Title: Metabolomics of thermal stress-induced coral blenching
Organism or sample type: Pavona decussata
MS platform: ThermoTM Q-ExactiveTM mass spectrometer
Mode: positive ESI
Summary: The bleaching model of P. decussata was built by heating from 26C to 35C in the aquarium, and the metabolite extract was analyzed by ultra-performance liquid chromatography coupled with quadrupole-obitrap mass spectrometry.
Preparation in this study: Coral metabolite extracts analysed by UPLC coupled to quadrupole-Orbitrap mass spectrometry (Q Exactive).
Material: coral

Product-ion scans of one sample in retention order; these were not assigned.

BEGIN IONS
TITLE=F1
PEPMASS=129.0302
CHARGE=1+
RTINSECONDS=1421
55.0547 5
69.0704 13
83.0859 4
88.9529 5
99.0038 4
100.0245 3
105.0035 5
113.0190 32
115.0147 100
116.9720 4
127.0346 23
129.0302 4
END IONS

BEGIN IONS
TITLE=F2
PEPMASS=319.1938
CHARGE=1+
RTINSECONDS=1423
56.9648 2
82.0045 1
84.9589 4
176.1253 1
319.1944 100
END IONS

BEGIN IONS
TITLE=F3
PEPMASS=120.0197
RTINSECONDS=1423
60.9583 5
68.9827 7
84.9602 14
86.9559 5
86.9643 7
86.9932 31
87.9560 5
87.9939 7
88.9530 35
91.0242 5
91.0547 22
92.0574 3
97.0080 5
102.9705 4
105.0036 100
106.0043 36
106.9636 15
107.0011 20
109.0349 3
111.0239 4
120.0202 9
END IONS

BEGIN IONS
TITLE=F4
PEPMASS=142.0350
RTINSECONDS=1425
56.9428 10
72.9376 23
82.0142 5
84.9601 19
86.9931 13
90.9481 14
99.0037 5
100.0246 50
102.9704 5
105.0035 45
110.0090 6
113.0192 24
113.9639 40
118.0351 29
118.9675 5
119.0190 12
123.0140 20
127.0346 14
128.0193 100
129.0203 7
131.9743 31
137.0297 5
END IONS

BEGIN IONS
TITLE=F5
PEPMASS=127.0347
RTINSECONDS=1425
56.9654 9
57.9354 4
84.9601 100
85.9634 4
97.0079 3
99.0035 10
102.9705 29
105.0035 4
109.1015 4
113.0191 47
116.9721 6
120.9809 16
127.0346 19
END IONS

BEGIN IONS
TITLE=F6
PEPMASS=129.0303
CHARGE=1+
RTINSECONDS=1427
55.0549 4
69.0704 10
83.0859 4
88.9530 4
99.0035 3
105.0034 5
113.0191 32
115.0147 100
116.9719 4
127.0346 26
129.0303 5
END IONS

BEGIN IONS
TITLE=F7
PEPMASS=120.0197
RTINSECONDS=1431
56.9654 4
60.9582 6
68.9826 8
84.9601 13
86.9559 6
86.9931 25
87.9561 4
87.9937 7
88.9529 43
88.9906 4
91.0242 4
91.0545 20
97.0079 5
105.0035 100
106.0042 33
106.9633 14
107.0010 15
111.0228 4
120.0201 8
END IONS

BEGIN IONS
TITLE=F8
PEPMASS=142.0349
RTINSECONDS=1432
56.9429 7
68.9826 4
72.9375 23
82.0141 4
84.9601 13
86.9930 13
90.9480 12
99.0034 5
100.0246 51
102.9704 4
105.0035 50
110.0084 6
113.0191 22
113.9638 40
118.0350 30
119.0190 11
123.0139 18
127.0346 13
128.0193 100
129.0202 6
131.9743 32
137.0293 6
END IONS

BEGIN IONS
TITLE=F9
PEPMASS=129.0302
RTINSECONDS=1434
55.0549 3
69.0704 13
83.0860 4
88.9529 5
99.0035 4
105.0037 5
113.0191 32
115.0147 100
116.9720 4
127.0346 26
129.0299 5
END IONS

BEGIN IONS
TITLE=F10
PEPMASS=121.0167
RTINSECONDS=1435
56.9654 4
60.9582 17
70.9799 3
72.0394 3
79.0547 5
84.9601 27
88.9529 100
88.9906 9
93.0699 5
97.0077 9
104.9483 6
105.0041 3
105.1157 3
106.0043 22
106.9635 29
107.0011 46
111.0236 10
121.0163 11
END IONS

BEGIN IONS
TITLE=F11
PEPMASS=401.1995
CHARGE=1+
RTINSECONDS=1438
56.9654 1
84.9601 22
102.9705 5
120.9808 2
341.1785 2
355.1955 1
401.1995 100
END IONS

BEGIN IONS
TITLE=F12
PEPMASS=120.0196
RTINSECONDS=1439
60.9582 6
68.9826 8
69.9834 3
77.0085 4
84.9600 11
86.9561 4
86.9641 3
86.9931 22
87.9563 4
87.9937 5
88.9530 39
91.0244 5
91.0545 30
92.0579 3
102.9704 4
105.0035 100
106.0042 32
106.9631 11
107.0009 19
111.0235 4
120.0199 8
END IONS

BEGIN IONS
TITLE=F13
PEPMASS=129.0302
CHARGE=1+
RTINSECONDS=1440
55.0549 3
69.0704 9
83.0859 4
88.9531 4
99.0035 3
105.0036 3
113.0191 31
115.0148 100
116.9722 3
127.0346 25
129.0303 5
END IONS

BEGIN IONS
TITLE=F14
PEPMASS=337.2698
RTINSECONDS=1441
56.9654 12
65.0154 7
67.0547 3
70.9809 4
81.0702 4
83.0859 3
91.0544 3
93.0702 3
95.0860 4
97.1014 3
171.0929 12
178.1008 100
179.1044 6
180.0977 4
187.1062 25
337.2711 15
END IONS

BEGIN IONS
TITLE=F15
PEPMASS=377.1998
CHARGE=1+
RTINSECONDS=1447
56.9654 1
84.9601 32
102.9706 7
120.9809 2
335.1898 1
377.1997 100
END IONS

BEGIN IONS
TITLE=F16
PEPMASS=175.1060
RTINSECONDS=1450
56.9653 6
58.9431 4
74.9380 11
84.9601 37
92.9486 7
98.9603 7
102.9564 6
102.9705 11
114.9565 56
115.9642 41
116.9721 57
117.9799 100
120.9808 7
132.0807 6
132.9669 59
133.9746 21
143.9589 4
148.9618 7
150.9770 8
151.9414 4
161.9694 35
165.0068 4
END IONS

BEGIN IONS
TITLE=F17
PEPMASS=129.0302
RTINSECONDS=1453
55.0548 4
69.0704 11
83.0858 4
88.9530 4
99.0033 4
105.0034 4
113.0190 34
115.0146 100
127.0345 26
129.0299 4
END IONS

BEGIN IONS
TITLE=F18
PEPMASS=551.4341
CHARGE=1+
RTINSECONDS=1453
295.1936 16
313.2047 91
314.2084 6
331.2152 100
332.2186 7
349.2259 4
END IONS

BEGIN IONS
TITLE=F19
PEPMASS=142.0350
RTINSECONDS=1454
56.9428 8
68.9826 5
72.9376 18
82.0141 4
84.9601 9
86.9932 13
90.9480 12
100.0246 47
105.0035 48
108.9584 4
110.0091 5
113.0191 27
113.9639 40
118.0351 29
118.9675 4
119.0189 11
123.0140 18
127.0346 18
128.0193 100
129.0203 6
131.9744 25
137.0293 6
END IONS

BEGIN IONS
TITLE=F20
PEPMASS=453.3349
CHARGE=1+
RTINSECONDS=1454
57.0704 3
71.0861 1
86.0967 1
104.1073 2
109.1009 1
145.1075 1
145.1187 1
157.8632 1
189.9043 1
267.9721 1
275.1762 1
396.2462 1
405.7732 1
435.3220 1
453.3333 100
END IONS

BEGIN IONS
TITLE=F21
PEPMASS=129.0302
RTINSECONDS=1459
55.0549 4
69.0703 9
83.0857 3
88.9529 5
99.0034 5
105.0035 4
113.0190 34
115.0146 100
116.9719 4
127.0345 26
129.0302 5
END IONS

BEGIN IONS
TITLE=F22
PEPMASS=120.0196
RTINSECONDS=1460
60.9582 5
68.9826 8
84.9600 13
86.9560 6
86.9930 23
87.9559 7
87.9939 7
88.9529 34
91.0241 7
91.0544 30
105.0035 100
106.0042 28
106.9634 9
107.0009 15
111.0234 5
120.0199 9
END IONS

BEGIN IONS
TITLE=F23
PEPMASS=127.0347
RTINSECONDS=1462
56.9655 8
57.9354 4
81.0702 3
84.9601 100
85.9634 4
99.0035 14
100.0244 3
102.9706 28
105.0036 3
109.1016 5
111.0235 3
113.0191 56
116.9723 7
120.9808 15
127.0345 21
END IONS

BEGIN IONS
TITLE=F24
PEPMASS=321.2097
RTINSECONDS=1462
56.9653 4
57.0705 2
95.0858 1
150.1807 2
284.2185 1
321.2098 100
END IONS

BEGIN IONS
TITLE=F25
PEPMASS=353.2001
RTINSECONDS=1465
57.0704 3
67.0106 3
71.0859 3
84.9601 74
86.0967 3
102.9705 14
120.9810 5
259.1219 6
277.1320 8
321.2095 8
339.2208 33
340.2226 4
353.1998 100
END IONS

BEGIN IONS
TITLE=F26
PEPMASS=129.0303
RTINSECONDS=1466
55.0548 4
69.0704 10
88.9529 4
99.0034 5
105.0035 4
113.0190 33
115.0147 100
116.9719 4
127.0345 27
129.0303 5
END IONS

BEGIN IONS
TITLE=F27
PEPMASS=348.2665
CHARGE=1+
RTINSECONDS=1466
50.9046 37
57.0704 98
67.0547 49
71.0859 87
81.0701 60
83.0858 65
85.1011 56
95.0855 100
97.1013 53
END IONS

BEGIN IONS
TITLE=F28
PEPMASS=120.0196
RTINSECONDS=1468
60.9583 6
68.9826 10
69.9835 4
84.9601 17
86.9563 5
86.9641 5
86.9930 30
87.9561 4
87.9939 10
88.9528 34
91.0245 5
91.0545 27
92.0578 5
97.0080 3
102.9704 4
105.0034 100
106.0042 32
106.9633 9
107.0011 13
111.0233 4
120.0201 10
END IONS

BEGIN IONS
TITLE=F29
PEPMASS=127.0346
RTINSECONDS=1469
56.9654 8
57.9354 4
84.9601 100
85.9635 3
97.0080 4
99.0035 14
102.9705 25
105.0036 4
109.1015 4
111.0233 4
113.0191 54
116.9721 6
120.9810 15
127.0346 25
END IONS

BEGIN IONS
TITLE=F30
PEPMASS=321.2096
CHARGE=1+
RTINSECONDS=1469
56.9654 2
57.0705 1
71.0863 1
180.1517 1
321.2099 100
END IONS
